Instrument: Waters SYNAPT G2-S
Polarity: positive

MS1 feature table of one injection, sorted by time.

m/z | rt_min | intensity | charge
297.113 | 4.62 | 1.1e3 | -
327.168 | 4.62 | 1.0e3 | -
196.913 | 4.62 | 5.7e2 | -
124.956 | 4.62 | 3.4e2 | -
253.141 | 4.68 | 2.9e3 | -
137.988 | 4.68 | 2.8e3 | -
451.153 | 4.68 | 1.3e3 | -
142.966 | 4.68 | 7.6e2 | -
403.089 | 4.76 | 2.5e3 | -
235.133 | 4.76 | 2.2e3 | -
147.081 | 4.76 | 1.7e3 | -
387.163 | 4.76 | 1.4e3 | -
415.144 | 4.76 | 9.1e2 | -
129.071 | 4.76 | 4.6e2 | -
148.113 | 4.76 | 4.1e2 | -
407.166 | 4.82 | 2.8e3 | -
457.202 | 4.82 | 2.8e3 | -
219.139 | 4.82 | 2.4e3 | -
118.065 | 4.82 | 2.4e3 | -
407.107 | 4.82 | 2.2e3 | -
291.120 | 4.82 | 2.2e3 | -
163.112 | 4.82 | 2.2e3 | -
292.076 | 4.82 | 1.2e3 | -
223.169 | 4.82 | 1.2e3 | -
229.141 | 4.82 | 8.9e2 | -
261.113 | 4.82 | 5.1e2 | -
113.941 | 4.82 | 4.8e2 | -
389.816 | 4.82 | 3.6e2 | -
196.977 | 4.82 | 3.5e2 | -
285.074 | 4.82 | 2.7e2 | -
393.226 | 4.82 | 2.6e2 | -
356.242 | 4.88 | 1.2e3 | -
279.121 | 4.88 | 8.3e2 | -
208.944 | 4.88 | 8.2e2 | -
192.923 | 4.88 | 7.0e2 | -
486.232 | 4.88 | 4.1e2 | -
411.162 | 4.96 | 2.8e3 | 1
207.102 | 4.96 | 2.4e3 | -
191.143 | 4.96 | 1.9e3 | -
165.091 | 4.96 | 1.5e3 | -
411.199 | 4.96 | 8.6e2 | -
144.992 | 4.96 | 8.4e2 | -
223.907 | 4.96 | 6.7e2 | -
192.949 | 4.96 | 6.5e2 | -
116.975 | 4.96 | 3.9e2 | -
263.164 | 4.96 | 2.8e2 | -
537.229 | 5.01 | 1.4e3 | -
191.940 | 5.01 | 8.0e2 | -
207.110 | 5.01 | 5.4e2 | -
214.918 | 5.01 | 5.2e2 | -
489.195 | 5.01 | 3.9e2 | -
309.937 | 5.01 | 3.7e2 | -
193.132 | 5.01 | 3.4e2 | -
413.141 | 5.09 | 1.2e3 | -
125.986 | 5.09 | 1.2e3 | -
236.939 | 5.09 | 1.1e3 | -
154.967 | 5.09 | 6.9e2 | -
114.971 | 5.09 | 6.1e2 | -
217.105 | 5.09 | 5.9e2 | -
278.103 | 5.09 | 4.2e2 | -
298.049 | 5.15 | 1.9e3 | -
371.222 | 5.15 | 1.7e3 | -
345.178 | 5.15 | 1.5e3 | 1
149.096 | 5.15 | 1.3e3 | -
161.060 | 5.15 | 6.2e2 | -
167.107 | 5.15 | 5.7e2 | -
476.247 | 5.15 | 5.0e2 | -
149.907 | 5.15 | 1.8e2 | -
501.099 | 5.23 | 2.8e3 | 1
385.145 | 5.23 | 2.8e3 | -
190.933 | 5.23 | 2.0e3 | -
126.971 | 5.23 | 1.1e3 | -
117.935 | 5.23 | 7.9e2 | -
168.102 | 5.23 | 7.2e2 | -
177.055 | 5.23 | 6.8e2 | -
153.021 | 5.23 | 5.4e2 | -
421.111 | 5.23 | 5.3e2 | -
245.164 | 5.23 | 4.8e2 | -
179.917 | 5.23 | 4.8e2 | -
268.910 | 5.29 | 1.5e3 | -
467.188 | 5.29 | 9.6e2 | -
245.894 | 5.29 | 8.8e2 | -
158.961 | 5.29 | 8.6e2 | -
237.934 | 5.29 | 6.4e2 | -
209.927 | 5.29 | 4.6e2 | -
269.910 | 5.29 | 4.2e2 | -
184.885 | 5.29 | 4.1e2 | -
261.132 | 5.29 | 3.0e2 | -
138.989 | 5.29 | 3.0e2 | -
159.957 | 5.34 | 9.8e2 | -
167.917 | 5.34 | 7.8e2 | -
209.939 | 5.34 | 7.1e2 | -
307.861 | 5.34 | 3.6e2 | -
116.951 | 5.34 | 2.9e2 | -
220.110 | 5.34 | 2.1e2 | -
429.172 | 5.42 | 2.5e3 | -
207.102 | 5.42 | 2.3e3 | -
235.169 | 5.42 | 1.9e3 | -
370.222 | 5.42 | 1.8e3 | -
217.159 | 5.42 | 1.5e3 | -
191.143 | 5.42 | 1.3e3 | -
151.923 | 5.42 | 1.0e3 | -
112.956 | 5.42 | 8.4e2 | -
130.967 | 5.42 | 8.2e2 | -
286.921 | 5.42 | 5.4e2 | -
156.042 | 5.42 | 4.7e2 | -
319.150 | 5.42 | 4.0e2 | -
239.060 | 5.48 | 1.3e3 | -
218.928 | 5.48 | 1.3e3 | -
309.131 | 5.48 | 2.8e2 | -
407.130 | 5.56 | 2.8e3 | -
113.964 | 5.56 | 2.5e3 | -
123.081 | 5.56 | 1.6e3 | -
187.074 | 5.56 | 1.4e3 | -
175.075 | 5.56 | 1.3e3 | -
250.900 | 5.56 | 6.7e2 | -
331.210 | 5.56 | 4.9e2 | -
131.951 | 5.56 | 4.5e2 | -
265.143 | 5.62 | 2.7e3 | -
133.065 | 5.62 | 1.9e3 | -
316.213 | 5.62 | 1.0e3 | -
211.133 | 5.62 | 1.0e3 | -
331.189 | 5.62 | 4.4e2 | -
401.178 | 5.70 | 2.4e3 | -
237.149 | 5.70 | 1.7e3 | -
410.149 | 5.75 | 1.3e3 | -
345.188 | 5.81 | 1.7e3 | -
425.141 | 5.81 | 1.5e3 | -
171.081 | 5.89 | 2.9e3 | -
223.132 | 5.89 | 2.2e3 | -
143.086 | 5.89 | 2.1e3 | -
360.183 | 5.89 | 1.8e3 | -
247.097 | 5.89 | 1.7e3 | -
269.135 | 5.89 | 1.2e3 | -
327.167 | 5.89 | 1.2e3 | -
289.104 | 5.89 | 9.6e2 | -
415.157 | 5.89 | 6.2e2 | -
257.190 | 5.95 | 2.9e3 | -
303.196 | 5.95 | 2.6e3 | -
149.060 | 5.95 | 1.6e3 | -
277.178 | 5.95 | 1.4e3 | -
171.149 | 5.95 | 6.6e2 | -
229.143 | 6.03 | 2.9e3 | -
423.164 | 6.03 | 2.1e3 | -
236.169 | 6.03 | 1.3e3 | -
239.180 | 6.03 | 1.2e3 | -
261.113 | 6.03 | 7.4e2 | -
435.161 | 6.09 | 2.6e3 | -
201.127 | 6.09 | 2.3e3 | -
499.213 | 6.09 | 2.0e3 | -
427.156 | 6.09 | 1.8e3 | -
187.112 | 6.09 | 1.3e3 | -
281.138 | 6.09 | 1.0e3 | -
161.060 | 6.09 | 1.0e3 | -
421.146 | 6.09 | 6.4e2 | -
247.094 | 6.17 | 2.4e3 | -
203.070 | 6.23 | 2.1e3 | -
377.194 | 6.23 | 1.5e3 | -
344.188 | 6.23 | 1.4e3 | -
233.154 | 6.29 | 2.8e3 | -
309.167 | 6.29 | 1.6e3 | -
527.244 | 6.29 | 1.5e3 | -
363.177 | 6.29 | 1.4e3 | -
235.095 | 6.29 | 1.3e3 | -
215.143 | 6.29 | 1.0e3 | -
485.230 | 6.29 | 9.1e2 | -
121.065 | 6.29 | 8.0e2 | -
323.183 | 6.37 | 2.5e3 | -
297.182 | 6.37 | 1.5e3 | -
397.254 | 6.37 | 1.2e3 | -
141.070 | 6.37 | 1.2e3 | -
225.164 | 6.37 | 1.1e3 | -
325.198 | 6.37 | 1.1e3 | -
159.081 | 6.37 | 8.8e2 | -
362.201 | 6.37 | 6.7e2 | -
171.117 | 6.43 | 2.4e3 | -
213.163 | 6.43 | 2.1e3 | -
129.069 | 6.43 | 2.0e3 | -
221.154 | 6.43 | 2.0e3 | -
128.063 | 6.43 | 2.0e3 | -
239.163 | 6.43 | 1.8e3 | -
203.143 | 6.43 | 1.7e3 | -
205.086 | 6.43 | 1.7e3 | -
211.148 | 6.43 | 1.5e3 | -
339.178 | 6.43 | 1.5e3 | -
157.102 | 6.43 | 1.4e3 | -
197.133 | 6.43 | 1.4e3 | -
185.133 | 6.43 | 1.3e3 | -
183.117 | 6.43 | 1.2e3 | -
259.132 | 6.43 | 1.2e3 | -
152.062 | 6.43 | 1.0e3 | -
189.127 | 6.43 | 1.0e3 | -
155.086 | 6.43 | 9.2e2 | -
283.151 | 6.51 | 2.7e3 | -
147.081 | 6.51 | 2.4e3 | -
289.142 | 6.51 | 2.0e3 | -
335.221 | 6.51 | 1.2e3 | -
173.096 | 6.51 | 1.2e3 | -
165.070 | 6.51 | 1.1e3 | -
346.203 | 6.51 | 9.6e2 | -
